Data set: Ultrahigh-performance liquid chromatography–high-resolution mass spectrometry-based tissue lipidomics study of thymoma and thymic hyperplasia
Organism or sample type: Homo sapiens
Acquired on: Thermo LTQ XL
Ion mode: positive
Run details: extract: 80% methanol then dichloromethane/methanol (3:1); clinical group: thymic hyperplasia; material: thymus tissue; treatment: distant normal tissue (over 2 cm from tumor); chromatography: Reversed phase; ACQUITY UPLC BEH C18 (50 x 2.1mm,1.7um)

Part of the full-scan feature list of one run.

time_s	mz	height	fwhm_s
81	394.367	1.7e4	12
81	474.312	8.3e3	8
81	678.468	5.8e3	11
81	615.581	4.5e3	7
81	813.571	4.5e3	6
81	446.374	4.4e3	16
81	563.569	3.6e3	6
82	356.279	1.7e4	7
82	286.253	6.0e3	8
82	351.337	4.5e3	13
83	334.310	2.2e4	11
83	426.466	1.7e4	6
83	218.139	5.3e3	10
84	141.113	5.4e3	15
84	769.546	4.1e3	9
85	725.518	7.2e3	9
85	409.331	5.1e3	6
85	747.531	3.6e3	6
85	950.638	3.3e3	8
86	282.273	4.6e3	5
86	171.067	4.6e3	12
87	579.581	4.1e3	5
89	716.400	1.3e4	8
89	703.505	5.8e3	8
89	429.467	3.6e3	6
89	153.139	3.3e3	12
90	368.425	2.2e4	9
90	681.492	7.8e3	7
91	430.408	4.8e4	16
91	744.429	5.7e3	8
91	457.435	5.5e3	17
91	460.268	4.0e3	16
92	659.480	9.0e3	7
92	187.047	5.4e3	49
92	637.969	5.1e3	9
92	145.017	3.4e3	19
92	427.388	3.4e3	11
93	324.326	1.9e4	7
93	790.558	9.3e3	22
93	256.227	4.8e3	7
93	153.102	3.7e3	64
94	382.440	1.1e4	8
94	615.454	7.6e3	9
94	200.016	5.7e3	9
94	151.096	3.7e3	43
95	637.466	7.1e3	7
95	158.118	5.0e3	8
95	500.465	3.6e3	9
96	565.566	3.4e4	7
96	621.628	1.4e4	7
96	788.542	7.0e3	10
96	368.352	3.4e3	6
97	301.321	1.3e4	6
97	401.340	1.1e4	6
97	368.247	6.8e3	6
97	473.315	5.1e3	6
97	593.943	4.9e3	7
98	549.408	8.1e3	9
98	426.393	6.8e3	7
98	512.394	4.2e3	7
98	460.320	4.2e3	5
98	550.439	4.2e3	6
98	488.393	4.0e3	21
98	445.366	3.9e3	7
98	306.277	3.9e3	10
98	286.311	3.9e3	9
98	480.403	3.4e3	6
98	157.134	3.3e3	19
98	169.097	3.3e3	51
99	332.292	2.0e4	6
99	641.594	3.8e3	9
100	591.581	3.9e4	13
100	394.262	1.2e4	9
100	340.394	1.2e4	7
100	593.441	8.8e3	9
100	547.457	7.2e3	8
100	166.086	6.1e3	42
100	355.368	6.0e3	25
100	265.144	4.0e3	43
101	647.644	2.7e4	19
101	201.008	6.7e3	6
101	237.112	5.5e3	66
102	413.265	1.2e4	27
102	638.335	9.5e3	8
102	198.144	8.6e3	22
102	666.367	4.9e3	7
102	232.049	4.4e3	13
103	392.287	3.7e4	20
103	288.269	1.3e4	6
103	571.428	5.9e3	8
103	566.412	5.3e3	34
104	382.440	1.1e4	8
104	212.149	5.4e3	15
104	549.416	3.3e3	17
105	122.096	3.8e4	329
105	272.222	4.2e3	18
106	645.629	3.3e4	7
106	100.112	9.7e3	17
106	213.018	5.0e3	33
106	301.141	3.6e3	34
